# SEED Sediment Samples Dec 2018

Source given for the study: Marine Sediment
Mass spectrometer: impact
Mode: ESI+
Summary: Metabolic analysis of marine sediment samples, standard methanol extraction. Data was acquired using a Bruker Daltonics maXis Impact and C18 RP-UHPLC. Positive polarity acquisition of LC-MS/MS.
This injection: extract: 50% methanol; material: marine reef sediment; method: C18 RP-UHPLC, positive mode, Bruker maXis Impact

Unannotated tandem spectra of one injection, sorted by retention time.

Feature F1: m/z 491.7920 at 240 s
133.0854 100
89.0597 63
177.1135 50
265.0811 23
144.0784 22
122.0630 12
166.0896 11
196.0846 11
178.1133 11
131.0681 10
87.0454 9
435.2233 9
287.1463 8
222.1433 8
175.1007 7
489.1669 7

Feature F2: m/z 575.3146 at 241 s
575.3134 100
572.3058 9
572.8075 5
133.0852 4
481.2592 3
89.0605 3
437.2347 2
573.3068 2
449.2381 2
537.2809 2
393.2090 2
569.3091 1
525.2879 1
349.1786 1
361.1829 1
526.2917 1
493.2608 1
144.0770 1
177.1105 1
482.2743 1
394.2143 1
321.1212 1

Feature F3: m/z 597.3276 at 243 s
597.3267 100
594.3185 7
594.8189 5
133.0856 4
89.0604 3
481.2619 3
525.2880 3
569.3137 2
393.2089 2
437.2336 2
595.3228 2
349.1829 2
177.1123 2
449.2373 1
537.2886 1
581.3124 1
305.1581 1
493.2610 1
482.2691 1
595.8171 1
438.2401 1
361.1838 1

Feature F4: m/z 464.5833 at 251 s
462.9107 100
233.0703 59
89.0598 54
449.2349 45
405.2120 34
437.2349 32
133.0866 32
177.1122 29
277.0964 29
393.2126 24
251.0786 21
144.0773 18
207.0524 18
305.1564 17
221.1358 16

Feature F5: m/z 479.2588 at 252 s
479.2578 100
477.2518 23
133.0859 11
437.2368 10
89.0605 9
449.2377 8
393.2080 8
233.0687 6
177.1110 5
405.2108 5
277.0958 4
305.1602 4
349.1810 4
361.1830 4

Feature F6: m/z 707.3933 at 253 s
707.3928 100
133.0860 6
704.3844 5
704.8845 4
525.2868 4
89.0606 4
569.3113 3
177.1127 2
613.3419 2
481.2647 2
705.3864 2
657.3655 2
669.3666 2
349.1816 1
437.2337 1
625.3416 1
166.0903 1
537.2888 1
393.2079 1
526.2880 1
493.2646 1
614.3381 1

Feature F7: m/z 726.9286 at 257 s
133.0855 100
89.0605 91
177.1122 48
101.0594 10
90.0636 8
175.0981 8
221.1375 8
283.1749 8
87.0427 8
124.0792 7
327.2005 7
166.0943 6
131.0697 6
145.0844 6

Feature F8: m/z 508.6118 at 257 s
508.6100 100
133.0854 73
89.0609 56
177.1109 38
506.6022 30
493.2629 27
506.9374 24
481.2651 23
144.0754 18
393.2067 18
349.1850 17
437.2334 15
449.2378 14
102.0675 13
405.2097 11
482.2653 10
305.1569 9
494.2672 8

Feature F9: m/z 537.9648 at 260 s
537.9601 100
133.0858 81
89.0605 53
535.9523 30
177.1131 29
481.2616 20
525.2866 16
437.2348 16
449.2372 14
124.0800 12
393.2091 12
493.2653 11
144.0759 10
166.0891 9
536.2883 9
221.1399 8
251.0827 7
87.0430 7
405.2086 6
134.0931 6
494.2609 6
155.0980 5

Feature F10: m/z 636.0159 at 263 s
636.0156 100
133.0854 34
634.3450 18
634.0099 15
569.3159 14
89.0600 14
177.1110 12
481.2652 10
613.3428 8
437.2378 8
525.2939 8
145.0881 8
581.3143 7
305.1593 7
349.1833 7
101.0638 6
221.1358 6
131.0679 5
393.2097 4
625.3427 4
570.3223 4
127.0735 4

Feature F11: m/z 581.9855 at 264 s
581.9856 100
579.9770 19
580.3152 12
177.1132 11
133.0848 8
89.0589 6
569.3101 6
481.2614 5
579.3262 5
525.2828 4
144.0763 4
393.2105 3
537.2870 3
349.1826 3
449.2351 3
166.0891 2
221.1371 2
493.2586 2

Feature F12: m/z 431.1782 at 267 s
431.1779 100
124.9374 16
287.0630 13
185.1145 4
288.0654 1
142.9487 1
186.1172 1

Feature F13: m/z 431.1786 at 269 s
431.1786 100
124.9373 16
287.0625 15
185.1146 6
288.0667 2
429.1574 1

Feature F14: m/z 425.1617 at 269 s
425.1617 100
299.0575 24
281.0479 18
317.0682 8
343.0815 8
325.0712 7
136.9318 6
162.9485 6
242.9976 5
369.1015 4
154.9439 4

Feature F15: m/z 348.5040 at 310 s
123.0824 100

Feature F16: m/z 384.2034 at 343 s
175.0153 100
331.1299 53
275.0669 15
231.0779 12
227.0479 8
83.0497 5
193.0249 4
147.1145 4
332.1318 3

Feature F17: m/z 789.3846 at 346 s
789.3817 100
158.9640 3

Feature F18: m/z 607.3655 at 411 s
607.3666 100
227.2008 12
200.9488 5
128.9529 3

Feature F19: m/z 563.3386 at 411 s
563.3394 100
227.2006 14
226.9529 2
80.9490 2
228.2045 2
133.0856 2
288.9276 2

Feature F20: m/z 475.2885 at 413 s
475.2872 100
227.2002 25
228.2036 3
89.0608 2
133.0860 1
196.0816 1
472.2834 1

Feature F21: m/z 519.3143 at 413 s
519.3137 100
227.1993 12
275.1535 6
257.1422 3
453.2755 3
228.2026 2
239.1315 2
516.3048 1
293.1632 1
517.3822 1
245.1523 1
133.0864 1
377.2159 1
301.1463 1

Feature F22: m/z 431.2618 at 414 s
431.2607 100
227.2005 60
228.2040 9
429.3252 6
89.0614 6
158.9651 6
428.7556 5
428.2572 4
95.0870 3
133.0878 3
226.9529 3
196.0844 3
218.0986 2
233.0668 2

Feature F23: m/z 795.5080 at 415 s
795.5079 100

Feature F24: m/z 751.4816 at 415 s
751.4816 100

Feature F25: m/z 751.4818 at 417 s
751.4816 100
619.4049 1

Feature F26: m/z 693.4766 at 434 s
693.4771 100
437.1955 2
226.9491 2
158.9648 1
216.9180 1
128.9520 1
82.9445 1

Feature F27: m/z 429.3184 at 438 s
429.3176 100
311.2951 15
312.2980 4
158.9623 1
226.9518 1
128.9535 1

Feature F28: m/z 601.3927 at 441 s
601.3914 100
200.9527 12
226.9523 5
599.3750 4

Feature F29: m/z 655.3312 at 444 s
655.3347 100
200.9518 5
307.1068 3
653.4252 2

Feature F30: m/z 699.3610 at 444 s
699.3604 100
226.9512 13
644.0154 7
158.9640 6
362.9368 6
